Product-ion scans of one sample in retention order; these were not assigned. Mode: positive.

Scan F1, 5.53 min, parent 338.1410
67.0547:3 69.0702:4 84.9596:6 99.1179:3 127.0358:4 232.9278:6 250.8463:3 295.0980:13 297.1141:75 305.2572:3 315.0905:5 315.1250:100 329.1384:4 338.1425:46

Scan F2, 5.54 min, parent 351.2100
98.0847:4 123.0418:8 125.0208:22 138.0219:5 153.0525:6 200.8627:4 223.1306:9 249.1481:4 249.8426:4 263.1615:34 277.1782:18 333.2045:21 351.2140:100

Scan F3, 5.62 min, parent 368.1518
83.9730:58 105.0702:100 179.0686:75 223.1287:57

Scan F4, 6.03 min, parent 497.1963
136.9310:16 154.9416:27 172.9523:22 177.9574:4 184.0731:5 190.9627:4 192.9569:5 195.9683:4 210.9677:26 228.9786:19 233.9846:5 343.1943:71 344.1977:7 361.2048:3 384.2209:4 423.1603:7 455.1874:4 473.1973:9 474.1968:4 479.1866:100 480.1909:10 497.1976:23

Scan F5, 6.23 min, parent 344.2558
58.9474:4 67.0545:4 71.0862:4 95.0853:5 159.0656:7 344.2577:100

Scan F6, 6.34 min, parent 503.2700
467.2975:100 468.3002:11 503.2709:18

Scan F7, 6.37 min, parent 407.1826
100.0671:1 129.0523:1 215.0690:1 222.8602:1 318.1315:1 323.1305:2 325.1088:1 325.1450:15 325.1812:1 326.1482:1 343.1563:13 344.1619:1 357.1707:1 366.1729:10 384.1590:1 407.1826:100

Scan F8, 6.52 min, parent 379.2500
57.0701:2 67.0545:2 81.0698:2 95.0856:3 121.1010:3 135.1167:2 264.2673:4 287.2373:3 319.1929:3 320.1965:3 335.8840:2 337.2042:3 379.2448:100

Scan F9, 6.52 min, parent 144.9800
62.9294:23 103.9555:13 121.9660:100 122.0191:5 144.9820:22

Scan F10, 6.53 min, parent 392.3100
56.9651:1 95.0857:2 134.9687:2 149.0237:2 185.7846:2 217.8671:2 258.7804:2 293.1777:17 309.1729:9 311.1885:25 327.1849:14 328.1873:3 329.2004:11 334.2079:3 350.2022:3 351.2498:2 352.2153:3 392.3138:100

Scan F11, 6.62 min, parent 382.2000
56.9653:8 71.9520:4 183.0331:3 341.1787:100 342.1816:8 359.1897:26 360.1918:3 382.2050:21

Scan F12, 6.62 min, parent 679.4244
341.1787:100 342.1820:9 359.1892:61 360.1927:6 377.2001:5 382.2052:21 400.2157:7

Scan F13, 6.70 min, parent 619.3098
59.0495:15 89.0597:23 112.1108:6 133.0860:8 218.7956:7 347.9851:6 385.8686:7 499.3595:12 619.3105:100

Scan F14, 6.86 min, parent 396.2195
71.0857:4 333.1505:4 335.1666:35 337.1817:100 338.1856:9 353.1771:8 355.1926:41 369.2096:5 378.2081:39 378.2474:3 379.2100:4

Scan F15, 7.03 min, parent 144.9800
62.9294:22 103.9555:15 121.9660:100 144.9821:19

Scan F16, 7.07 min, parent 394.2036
72.9374:4 326.1760:4 351.1617:21 353.1768:100 354.1791:10 369.1712:7 371.1877:86 372.1913:8 385.2050:8 394.2036:52

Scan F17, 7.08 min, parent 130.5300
77.9989:29 87.0041:100 88.0042:20 94.0118:8 96.0092:4 97.0095:5 99.0135:4 110.0199:24 111.0201:7 113.9636:44 115.9639:4

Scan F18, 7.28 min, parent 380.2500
69.0701:6 72.9375:16 89.9638:13 90.9477:7 95.0855:3 113.9635:6 128.9634:9 159.9695:3 321.2095:26 334.1832:9 338.2077:3 339.2201:30 350.1782:8 352.1934:100 353.1963:15 360.7574:6 362.2365:6

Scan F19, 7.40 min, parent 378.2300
67.0545:3 81.0698:4 83.0856:3 95.0855:7 319.1947:3 337.2046:100 338.2095:14 355.2151:52 378.2301:28

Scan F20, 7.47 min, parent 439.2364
89.0598:13 133.0855:9 239.1487:5 319.1939:100 320.1980:10 337.2050:68 338.2076:9 360.2217:37 393.2288:10

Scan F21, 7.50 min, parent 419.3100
319.1942:8 337.2045:100 338.2072:8 355.2159:37 356.2191:5 378.2316:22 419.3127:15

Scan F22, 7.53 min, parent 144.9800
62.9294:23 103.9555:18 121.9661:100 144.9820:16

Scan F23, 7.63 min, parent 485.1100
80.9480:3 206.8778:3 390.0724:3 485.1122:100

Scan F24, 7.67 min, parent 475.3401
67.0545:6 81.0701:10 93.0696:8 95.0858:10 105.0688:6 119.0857:9 238.9721:7 240.8191:7 455.6522:7 475.3358:100

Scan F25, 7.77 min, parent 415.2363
83.0854:3 89.9636:3 119.0852:3 295.1929:12 313.2043:57 314.2076:3 331.2148:19 336.2214:14 354.2101:7 355.2132:4 369.2327:6 372.1767:3 373.1779:31 374.1725:100 374.3016:3 375.1751:11 376.3205:4

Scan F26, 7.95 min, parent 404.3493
57.0703:2 67.0545:3 67.8810:1 69.0701:2 71.0857:3 72.9922:1 79.0546:1 81.0699:3 85.1017:1 93.0700:3 95.0852:3 97.1014:2 109.1012:2 121.1010:3 131.0850:2 167.1066:2 173.1172:2 239.0087:2 307.1070:2 308.1429:2 339.2217:2 358.3076:2 404.3500:100

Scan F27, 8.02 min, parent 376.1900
72.9373:3 333.1517:14 334.1582:5 335.1665:100 336.1713:4 353.1761:10 376.1927:27

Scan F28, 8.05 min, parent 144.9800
62.9294:23 103.9555:22 121.9661:100 144.9821:15

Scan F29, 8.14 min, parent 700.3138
59.0495:4 659.2868:100 660.2905:17 700.3144:10

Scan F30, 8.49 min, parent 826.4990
59.0496:4 88.9974:32 162.9069:10 329.2423:100 330.2467:11 432.1886:17 446.1716:10 450.2028:9 476.2165:3 826.5045:17

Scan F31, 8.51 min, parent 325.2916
57.0704:5 75.0263:57 93.0366:100 107.0519:7 116.0525:42 116.9717:4 233.8996:8 238.8789:4 243.8838:5 261.8942:16 284.2944:46 284.9104:6 285.2977:4 325.2918:24

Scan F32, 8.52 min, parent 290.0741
81.0701:4 84.0803:4 90.9668:4 121.1014:3 121.9661:7 125.9970:12 149.0131:6 150.9917:6 151.1223:4 158.9620:3 163.0180:15 166.9700:17 222.0012:8 242.2475:7 265.0427:36 267.0583:100 290.0742:43

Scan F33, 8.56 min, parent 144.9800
62.9294:23 103.9555:24 121.9661:100 144.9820:15

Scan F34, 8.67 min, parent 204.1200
72.9373:7 112.9666:5 113.9636:100 127.9792:3 131.9742:29 154.9901:32

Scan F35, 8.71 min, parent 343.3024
75.0263:62 80.9479:5 93.0366:100 107.0522:3 109.1012:5 116.0527:47 283.2639:5 297.8927:4

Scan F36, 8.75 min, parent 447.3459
52.0575:4 67.0548:6 69.0702:11 75.0579:6 81.0700:15 83.0855:7 95.0855:15 109.1013:9 116.1515:6 131.0856:7 181.2048:6 306.7786:6 447.3423:100

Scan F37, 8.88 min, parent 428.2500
62.9295:4 91.0575:3 103.9555:16 121.9662:100 144.9822:90 162.9687:11 205.0298:8 219.0448:5 233.0592:4 247.0756:4 287.1798:4 344.2583:4 359.0285:4

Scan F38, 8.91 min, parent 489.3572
67.0545:56 79.0543:34 81.0700:100 91.0542:23 93.0700:60 95.0855:49 97.0647:19 105.0699:23 107.0492:22 107.0855:47 109.1012:45 119.0856:37 121.1012:58 123.1170:29 131.0855:25 133.1011:36 135.1167:53 137.1323:19 145.1011:41 147.1166:35 149.1324:21 157.1015:27 163.1115:54 211.1329:31 227.1283:49 453.3345:29 471.3477:77 489.3528:94

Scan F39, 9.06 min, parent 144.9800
62.9295:22 103.9555:25 121.9661:100 144.9821:14

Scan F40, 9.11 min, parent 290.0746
52.9882:3 121.9124:4 121.9660:21 125.9975:5 139.9225:5 144.9828:5 149.0135:5 150.9933:4 151.1228:7 163.0181:15 166.9702:4 198.8899:4 207.8958:4 265.0435:19 267.0585:100 268.0617:4 276.7895:3 290.0753:45

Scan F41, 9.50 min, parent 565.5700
172.9551:5 215.1416:5 281.2958:33 282.2788:100 283.2817:8 299.3061:20 309.3261:31 310.3100:98 315.3185:6 327.3366:20 456.2472:6

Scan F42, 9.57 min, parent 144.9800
62.9295:21 103.9556:16 121.9661:100 144.9822:18

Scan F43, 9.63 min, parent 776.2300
59.0496:22 73.0471:57 91.0574:93 114.0734:27 149.0449:14 167.0555:40 223.0637:33 225.0426:30 239.0943:4 281.0506:14 283.0300:6 285.0094:66 286.0097:3 297.0822:6 299.0614:92 300.0624:10 341.0175:4 344.9774:3 355.0703:100 356.0694:14 359.0285:49 360.0299:9 371.1013:21 373.0811:6 415.0377:3 429.0896:18 445.1201:3

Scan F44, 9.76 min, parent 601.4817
59.0494:7 59.9353:4 101.9503:6 115.9641:14 174.2001:6 250.8083:6 319.2234:48 321.2367:6 489.4370:6 523.5691:6 561.6661:7 601.4775:100

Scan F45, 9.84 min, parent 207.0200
115.9641:100 116.9723:4 133.9746:19 156.9907:20 165.9910:6 184.0015:8 207.0175:5

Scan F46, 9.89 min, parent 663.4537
57.0703:48 59.0496:72 89.0602:6 111.0437:8 115.9640:8 117.0909:9 201.0241:6 274.9352:6 301.1639:6 327.0780:25 383.1421:41 439.2029:72 480.1680:8 487.7248:7 495.2660:100 496.2695:10 551.3249:48 607.3893:13

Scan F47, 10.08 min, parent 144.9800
62.9295:23 103.9555:14 121.9661:100 144.9822:24

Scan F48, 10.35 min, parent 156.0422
72.9376:4 73.9540:5 74.0968:15 74.9379:20 91.0005:13 91.9641:7 92.9480:8 100.0060:8 112.0523:2 113.9639:5 114.0168:13 114.0912:3 115.9641:67 116.9720:3 130.0628:15 132.9912:5 133.9744:15 156.0423:100

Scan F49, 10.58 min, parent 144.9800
62.9295:21 103.9555:16 121.9661:100 144.9822:20

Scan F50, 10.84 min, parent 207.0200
115.9641:100 116.9724:4 133.9746:21 156.9908:20 165.9911:6 184.0015:9 207.0175:6

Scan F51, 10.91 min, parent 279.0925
60.9199:5 115.9641:12 117.9596:9 218.1902:7 219.0574:14 279.0930:100

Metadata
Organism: Mus musculus
Instrument: Q Exactive
Preparation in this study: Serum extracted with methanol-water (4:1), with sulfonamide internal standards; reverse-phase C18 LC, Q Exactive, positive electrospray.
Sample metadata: extract: methanol-water (4:1); treatment: sleep deprivation; strain: C57BL/6N; method: C18 reverse phase, positive mode, Q Exactive; material: serum
Project: ONR Primary - plasma
